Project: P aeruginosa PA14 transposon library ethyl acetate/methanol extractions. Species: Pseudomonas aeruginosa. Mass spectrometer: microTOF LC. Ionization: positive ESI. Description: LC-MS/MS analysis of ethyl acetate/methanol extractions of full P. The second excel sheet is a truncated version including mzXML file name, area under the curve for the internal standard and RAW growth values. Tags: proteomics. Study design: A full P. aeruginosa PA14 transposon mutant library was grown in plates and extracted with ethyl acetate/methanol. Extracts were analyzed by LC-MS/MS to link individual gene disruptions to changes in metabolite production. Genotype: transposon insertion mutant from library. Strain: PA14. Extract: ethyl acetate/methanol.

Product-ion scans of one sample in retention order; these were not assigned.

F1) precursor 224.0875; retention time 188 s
weak, <25%: 152.054 / 153.046 / 171.053 / 180.062 / 181.077 / 196.089 / 197.072 / 208.059
strong, >25%: 179.062 / 207.056

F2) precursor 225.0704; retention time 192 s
weak, <25%: 120.044 / 153.041 / 170.055 / 174.994 / 178.024 / 180.064 / 181.069 / 197.065 / 198.095 / 208.060
strong, >25%: 179.061 / 207.055

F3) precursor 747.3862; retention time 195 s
weak, <25%: 136.075 / 209.163 / 227.101 / 229.157 / 234.134 / 235.104 / 242.104 / 279.175 / 313.153 / 328.184 / 344.217 / 357.191 / 373.188 / 377.198 / 420.207 / 442.256 / 456.197 / 484.264 / 504.243
strong, >25%: 233.128 / 261.127 / 376.185

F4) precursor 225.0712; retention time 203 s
weak, <25%: 152.052 / 178.039 / 197.068
strong, >25%: 179.062 / 180.065 / 207.058 / 208.058

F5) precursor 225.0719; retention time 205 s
weak, <25%: 152.051 / 153.046 / 180.064
strong, >25%: 179.061 / 207.058

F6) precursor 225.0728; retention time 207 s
weak, <25%: 152.051 / 153.047 / 180.064 / 208.060
strong, >25%: 179.063 / 207.057

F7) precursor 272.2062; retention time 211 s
weak, <25%: 96.044 / 146.058 / 151.986 / 169.084 / 173.075 / 174.076 / 174.809 / 186.075 / 187.111 / 199.105 / 214.086
strong, >25%: 159.068 / 172.080 / 184.077 / 185.082 / 270.186

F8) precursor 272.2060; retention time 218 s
weak, <25%: 102.089 / 106.042 / 130.068 / 145.051 / 146.066 / 147.076 / 160.068 / 172.977 / 173.081 / 176.067 / 198.105 / 240.115 / 256.055
strong, >25%: 159.071 / 172.077 / 175.055 / 184.080 / 185.083 / 186.085 / 270.187

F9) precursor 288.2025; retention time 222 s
weak, <25%: 160.070 / 162.056 / 170.064 / 173.086 / 185.088 / 186.070 / 189.078 / 202.098 / 212.120 / 226.123 / 228.140 / 244.122 / 270.103 / 271.196
strong, >25%: 158.061 / 159.068 / 172.079 / 175.066 / 184.076 / 198.094 / 270.189 / 286.183

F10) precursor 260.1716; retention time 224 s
weak, <25%: 130.066 / 144.045 / 146.062 / 147.070 / 158.062 / 160.072 / 162.056 / 172.079 / 173.083 / 174.055 / 176.068 / 183.067 / 186.089 / 187.094 / 188.073 / 189.077 / 198.085 / 200.102 / 258.154
strong, >25%: 159.070 / 175.065

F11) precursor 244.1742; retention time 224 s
weak, <25%: 158.064 / 160.072 / 172.077 / 173.078 / 183.070 / 184.075 / 185.087 / 242.154
strong, >25%: 159.070 / 244.172

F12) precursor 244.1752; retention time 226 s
weak, <25%: 147.073 / 154.068 / 160.075 / 168.085 / 172.078 / 173.084 / 175.066 / 184.081 / 185.086 / 242.153
strong, >25%: 159.070 / 244.172

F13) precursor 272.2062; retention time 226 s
weak, <25%: 130.069 / 143.077 / 146.058 / 158.057 / 160.073 / 168.080 / 172.077 / 173.082 / 175.064 / 176.076 / 185.083 / 186.092 / 188.080 / 198.095 / 199.102 / 207.068 / 214.125 / 244.142
strong, >25%: 159.071 / 184.077 / 270.188 / 272.203

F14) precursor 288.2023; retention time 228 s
weak, <25%: 105.034 / 130.068 / 143.085 / 156.049 / 158.063 / 160.073 / 162.056 / 172.079 / 183.069 / 184.076 / 186.086 / 226.121 / 241.134 / 271.194 / 278.261
strong, >25%: 159.069 / 175.062 / 188.071 / 198.095 / 270.188 / 286.180 / 288.199

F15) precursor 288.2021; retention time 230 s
weak, <25%: 146.058 / 147.069 / 156.044 / 158.060 / 160.072 / 162.058 / 171.071 / 172.079 / 173.085 / 175.061 / 183.067 / 184.077 / 185.079 / 186.076 / 187.058 / 188.072 / 251.293 / 271.191
strong, >25%: 159.068 / 198.094 / 270.184 / 286.182

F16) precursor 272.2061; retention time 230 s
weak, <25%: 123.120 / 146.059 / 147.069 / 157.073 / 158.061 / 160.074 / 168.079 / 173.081 / 174.102 / 175.061 / 186.085 / 187.091 / 198.091 / 199.092 / 202.080 / 212.109
strong, >25%: 159.068 / 172.076 / 184.076 / 185.083 / 270.185

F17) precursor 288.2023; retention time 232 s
weak, <25%: 89.038 / 145.058 / 146.060 / 158.054 / 160.071 / 162.054 / 174.054 / 176.071 / 183.071 / 184.077 / 185.076 / 187.064 / 189.089 / 212.109 / 271.191
strong, >25%: 159.070 / 172.079 / 175.063 / 198.093 / 270.188 / 286.179 / 288.199

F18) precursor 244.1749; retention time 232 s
weak, <25%: 130.068 / 145.066 / 146.065 / 147.069 / 153.064 / 158.073 / 160.071 / 168.074 / 172.078 / 173.073 / 174.101 / 175.067 / 176.059 / 177.083 / 184.073 / 185.080 / 186.060 / 188.077 / 213.071 / 242.156
strong, >25%: 159.070 / 244.171

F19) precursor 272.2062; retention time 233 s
weak, <25%: 145.069 / 146.058 / 158.066 / 160.066 / 166.064 / 168.082 / 172.078 / 173.082 / 175.060 / 184.077 / 185.082 / 186.087 / 187.090 / 188.077 / 199.098 / 214.123 / 251.101
strong, >25%: 159.068 / 270.187 / 272.204

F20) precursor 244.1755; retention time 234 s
weak, <25%: 121.084 / 130.065 / 132.089 / 133.087 / 146.058 / 147.068 / 158.046 / 160.070 / 161.072 / 173.080 / 174.082 / 185.087 / 186.064 / 187.063
strong, >25%: 159.068 / 172.077 / 175.062 / 184.077 / 242.158

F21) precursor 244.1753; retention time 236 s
weak, <25%: 160.072 / 173.081 / 185.084 / 186.088 / 242.155
strong, >25%: 159.070 / 172.075 / 184.077

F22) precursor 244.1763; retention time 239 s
weak, <25%: 158.063 / 160.073 / 173.081
strong, >25%: 159.069 / 172.078

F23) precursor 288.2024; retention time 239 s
weak, <25%: 144.039 / 145.051 / 146.061 / 158.065 / 160.070 / 162.054 / 172.079 / 174.059 / 176.047 / 183.073 / 185.093 / 199.095 / 212.108 / 214.124 / 270.191
strong, >25%: 159.069 / 175.065 / 184.074 / 186.062 / 188.070 / 198.090 / 286.182

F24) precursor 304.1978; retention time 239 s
weak, <25%: 128.055 / 159.066 / 160.074 / 168.083 / 171.071 / 172.078 / 175.060 / 176.072 / 184.073 / 189.077 / 198.092 / 200.101 / 204.070 / 212.107 / 216.106 / 219.889 / 226.123 / 263.120 / 268.189 / 287.184 / 288.810
strong, >25%: 286.179

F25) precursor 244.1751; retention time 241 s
weak, <25%: 103.057 / 120.049 / 130.065 / 146.058 / 160.079 / 172.077 / 173.082 / 175.063 / 184.080 / 185.076 / 186.056 / 202.090 / 226.044
strong, >25%: 159.069 / 244.172

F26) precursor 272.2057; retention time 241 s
weak, <25%: 130.068 / 147.066 / 158.060 / 160.078 / 161.076 / 168.080 / 170.064 / 172.075 / 173.080 / 175.064 / 176.067 / 183.070 / 185.083 / 186.089 / 198.095
strong, >25%: 159.070 / 184.076 / 270.186 / 272.202

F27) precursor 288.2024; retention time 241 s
weak, <25%: 142.080 / 160.077 / 162.055 / 163.061 / 170.064 / 172.078 / 173.086 / 174.055 / 183.067 / 184.074 / 185.072 / 186.064 / 188.071 / 198.093 / 200.038 / 202.096 / 212.105 / 240.142
strong, >25%: 159.070 / 175.065 / 286.181 / 288.199

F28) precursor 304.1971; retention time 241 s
weak, <25%: 103.057 / 130.068 / 146.058 / 156.076 / 158.056 / 159.070 / 162.056 / 174.057 / 175.067 / 176.070 / 178.051 / 184.074 / 185.091 / 198.093 / 203.106 / 215.086 / 240.139 / 284.164 / 287.186 / 302.176 / 304.199
strong, >25%: 286.182

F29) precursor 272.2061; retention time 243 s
weak, <25%: 146.058 / 158.065 / 160.070 / 168.084 / 173.084 / 175.067 / 185.084 / 186.086 / 188.068 / 198.093
strong, >25%: 159.068 / 172.076 / 184.076 / 270.187

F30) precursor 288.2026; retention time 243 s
weak, <25%: 146.059 / 147.068 / 158.062 / 160.071 / 162.057 / 172.077 / 173.083 / 176.069 / 177.072 / 182.103 / 183.062 / 184.075 / 185.084 / 198.091 / 199.098 / 200.103 / 212.111
strong, >25%: 159.069 / 175.063 / 186.059 / 188.073 / 286.183

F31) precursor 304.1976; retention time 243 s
weak, <25%: 146.062 / 147.069 / 174.060 / 176.053 / 186.062 / 186.179 / 188.071 / 189.069 / 200.071 / 202.059 / 212.105 / 215.095 / 240.165 / 257.209 / 267.991 / 271.172 / 287.193 / 302.180 / 304.197
strong, >25%: 159.068 / 175.065 / 286.181

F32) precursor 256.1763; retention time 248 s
weak, <25%: 118.067 / 130.061 / 144.047 / 146.063 / 147.069 / 147.928 / 159.072 / 159.857 / 168.083 / 172.076 / 173.077 / 174.059 / 184.077 / 185.083 / 192.069 / 201.076
strong, >25%: 175.067 / 186.056 / 188.071

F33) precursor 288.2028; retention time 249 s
weak, <25%: 144.047 / 147.069 / 158.061 / 160.075 / 162.059 / 174.058 / 176.069 / 183.068 / 185.081 / 189.077 / 212.111 / 228.138 / 254.150 / 270.185
strong, >25%: 159.069 / 172.078 / 175.061 / 184.078 / 186.063 / 188.072 / 198.090 / 286.181

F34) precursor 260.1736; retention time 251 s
weak, <25%: 146.061 / 147.069 / 176.069 / 188.072 / 189.078
strong, >25%: 175.065

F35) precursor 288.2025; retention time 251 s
weak, <25%: 146.061 / 158.062 / 162.055 / 172.079 / 174.059 / 176.068 / 183.068 / 184.078 / 185.080 / 186.064 / 188.071 / 196.067 / 198.092 / 199.095 / 200.094 / 210.086 / 212.108 / 213.111
strong, >25%: 159.069 / 175.063 / 286.184 / 288.199

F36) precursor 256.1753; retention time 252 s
weak, <25%: 118.067 / 142.901 / 146.063 / 147.066 / 158.057 / 159.072 / 161.043 / 162.056 / 173.086 / 176.078 / 184.071 / 185.085 / 189.086 / 198.095 / 199.098 / 216.105
strong, >25%: 175.066 / 186.058 / 188.069

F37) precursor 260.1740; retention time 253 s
weak, <25%: 146.061 / 147.070 / 176.068 / 189.078
strong, >25%: 175.065 / 188.072

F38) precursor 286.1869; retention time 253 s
weak, <25%: 144.047 / 146.060 / 147.070 / 156.079 / 160.075 / 162.055 / 171.073 / 174.055 / 185.085 / 199.094 / 200.074 / 202.087 / 226.117 / 284.193
strong, >25%: 158.061 / 159.069 / 172.077 / 175.065 / 183.071 / 184.074 / 188.073 / 198.094

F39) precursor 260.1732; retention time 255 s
weak, <25%: 146.061 / 147.069 / 159.070 / 176.069 / 186.056 / 188.071 / 189.078 / 258.180
strong, >25%: 175.065

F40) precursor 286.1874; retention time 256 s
weak, <25%: 118.067 / 130.067 / 162.056 / 173.083 / 174.056 / 185.083 / 188.072 / 199.095 / 200.076 / 201.072 / 212.104 / 254.161 / 284.201
strong, >25%: 146.061 / 158.060 / 159.069 / 172.077 / 175.065 / 183.069 / 184.075 / 186.061 / 198.093

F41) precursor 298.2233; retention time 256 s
weak, <25%: 137.073 / 160.074 / 168.083 / 184.078 / 186.092 / 210.095 / 212.095 / 238.084 / 296.212
strong, >25%: 159.068 / 172.078 / 173.086

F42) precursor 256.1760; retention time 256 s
weak, <25%: 130.061 / 146.929 / 147.067 / 158.061 / 174.062 / 180.115 / 185.087 / 187.062 / 189.075 / 198.086 / 200.072 / 201.085 / 202.089 / 203.090
strong, >25%: 146.060 / 159.070 / 172.078 / 175.066 / 184.077 / 186.055 / 188.067 / 256.172

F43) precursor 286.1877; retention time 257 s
weak, <25%: 130.069 / 132.044 / 156.084 / 160.073 / 226.126 / 270.187 / 284.201
strong, >25%: 146.060 / 158.060 / 159.070 / 162.056 / 172.076 / 175.064 / 176.068 / 183.070 / 184.077 / 185.084 / 186.062 / 188.072 / 198.093 / 199.098 / 200.074

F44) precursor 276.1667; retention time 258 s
weak, <25%: 146.060 / 147.069 / 158.065 / 159.071 / 160.072 / 174.064 / 188.071 / 189.076 / 202.089 / 273.207
strong, >25%: 175.064 / 176.068 / 274.183

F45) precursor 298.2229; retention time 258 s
weak, <25%: 124.994 / 144.047 / 160.090 / 162.057 / 173.080 / 174.068 / 175.053 / 176.007 / 183.061 / 184.072 / 185.093 / 186.092 / 188.066 / 201.175 / 211.103 / 225.117 / 272.159 / 282.197 / 296.206
strong, >25%: 159.068 / 172.078 / 298.219

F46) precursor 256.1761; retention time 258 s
weak, <25%: 146.058 / 147.072 / 159.069 / 174.057 / 176.071 / 184.080 / 187.060 / 188.074 / 200.073 / 201.075 / 214.086
strong, >25%: 175.063 / 186.056

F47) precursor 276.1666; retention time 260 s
weak, <25%: 146.063 / 147.066 / 160.073 / 162.058 / 172.078 / 173.080 / 176.066 / 186.096 / 188.072 / 189.075 / 202.085 / 273.204 / 276.163
strong, >25%: 159.068 / 175.064 / 274.184

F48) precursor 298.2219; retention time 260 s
weak, <25%: 146.070 / 161.076 / 174.060 / 186.093 / 191.037 / 197.083 / 200.110 / 210.095 / 212.105 / 219.133 / 281.053
strong, >25%: 159.072 / 160.069 / 172.075 / 173.085 / 188.071 / 196.077 / 198.091 / 296.210

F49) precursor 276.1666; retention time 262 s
weak, <25%: 146.060 / 147.070 / 158.057 / 159.068 / 160.069 / 161.073 / 162.058 / 176.068 / 188.069 / 189.082 / 202.088 / 273.203 / 276.165
strong, >25%: 175.065 / 274.185

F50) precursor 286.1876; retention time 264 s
weak, <25%: 130.067 / 146.062 / 147.068 / 160.075 / 162.055 / 173.083 / 174.058 / 183.068 / 185.084 / 187.060 / 188.074 / 199.100 / 200.078 / 212.106 / 284.195
strong, >25%: 158.061 / 159.069 / 172.076 / 175.064 / 184.077 / 186.085 / 198.092

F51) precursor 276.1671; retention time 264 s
weak, <25%: 133.058 / 146.061 / 147.069 / 158.056 / 159.070 / 160.076 / 161.074 / 173.078 / 176.068 / 188.074 / 189.072 / 202.086 / 276.169
strong, >25%: 175.064 / 273.204 / 274.186

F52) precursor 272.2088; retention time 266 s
weak, <25%: 160.074 / 168.083 / 172.079 / 173.083 / 175.067 / 185.084 / 186.090 / 198.094
strong, >25%: 159.070 / 184.078 / 270.189 / 272.205

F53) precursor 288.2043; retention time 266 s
weak, <25%: 146.060 / 147.068 / 158.063 / 160.074 / 162.057 / 172.077 / 173.084 / 176.066 / 183.067 / 184.079 / 185.082 / 188.075 / 198.094 / 199.100 / 200.105 / 212.106 / 214.124 / 270.188
strong, >25%: 159.070 / 175.065 / 186.085 / 286.183

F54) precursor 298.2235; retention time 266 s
weak, <25%: 132.046 / 146.054 / 158.057 / 160.077 / 162.053 / 163.073 / 173.088 / 184.069 / 198.095 / 201.104 / 202.090 / 224.115 / 226.133 / 227.131 / 230.157 / 235.144 / 238.125 / 282.145 / 296.197
strong, >25%: 159.069 / 172.077 / 298.220

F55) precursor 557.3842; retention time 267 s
weak, <25%: 159.069 / 229.182 / 241.075 / 252.144 / 268.169 / 271.191 / 273.208 / 284.210 / 285.204 / 287.175 / 347.169 / 491.729
strong, >25%: 270.187 / 272.202 / 286.184 / 288.199

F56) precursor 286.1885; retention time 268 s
weak, <25%: 144.045 / 146.060 / 147.068 / 158.062 / 160.075 / 162.056 / 174.058 / 176.070 / 183.069 / 185.082 / 188.072 / 199.097 / 202.090 / 212.111 / 226.126 / 240.140
strong, >25%: 159.069 / 172.077 / 175.066 / 184.077 / 186.088 / 198.093

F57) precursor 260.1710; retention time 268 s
weak, <25%: 130.068 / 146.059 / 147.067 / 158.052 / 159.068 / 174.057 / 176.070 / 187.057 / 189.078 / 202.081 / 258.158
strong, >25%: 175.064 / 186.056 / 188.075

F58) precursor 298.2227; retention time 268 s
weak, <25%: 146.063 / 160.075 / 162.054 / 168.083 / 170.064 / 173.086 / 174.085 / 183.070 / 184.072 / 185.081 / 198.095 / 199.102 / 201.112 / 210.081 / 211.092 / 212.068 / 213.109 / 221.043 / 240.175 / 296.205
strong, >25%: 159.070 / 172.076

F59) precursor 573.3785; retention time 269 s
weak, <25%: 159.068 / 166.065 / 174.026 / 186.057 / 212.083 / 254.151 / 272.202 / 284.201 / 289.198 / 290.198 / 292.123 / 298.223 / 315.210 / 317.080 / 380.085
strong, >25%: 286.183 / 287.185 / 288.195

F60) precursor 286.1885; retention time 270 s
weak, <25%: 144.046 / 146.061 / 156.081 / 158.061 / 160.073 / 173.080 / 174.055 / 183.068 / 188.071 / 199.096 / 212.108 / 226.120 / 240.140 / 284.202
strong, >25%: 159.069 / 162.055 / 172.076 / 175.064 / 184.076 / 185.083 / 186.083 / 198.092

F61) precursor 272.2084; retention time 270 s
weak, <25%: 160.074 / 168.081 / 173.080 / 175.063 / 186.088 / 188.072 / 198.091
strong, >25%: 159.069 / 172.076 / 184.076 / 185.082 / 270.186

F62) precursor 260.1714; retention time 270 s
weak, <25%: 85.013 / 146.059 / 159.070 / 162.056 / 174.053 / 184.097 / 187.058 / 188.075 / 189.076 / 190.077 / 200.073 / 202.092 / 214.095 / 243.156 / 258.153
strong, >25%: 147.069 / 175.064 / 176.068 / 186.056

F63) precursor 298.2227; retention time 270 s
weak, <25%: 130.070 / 145.043 / 160.070 / 174.054 / 183.069 / 184.070 / 185.075 / 188.998 / 192.059 / 199.094 / 211.093 / 212.104 / 227.120 / 230.107
strong, >25%: 159.066 / 172.077 / 173.084 / 186.093 / 198.092 / 210.087 / 214.123 / 296.203
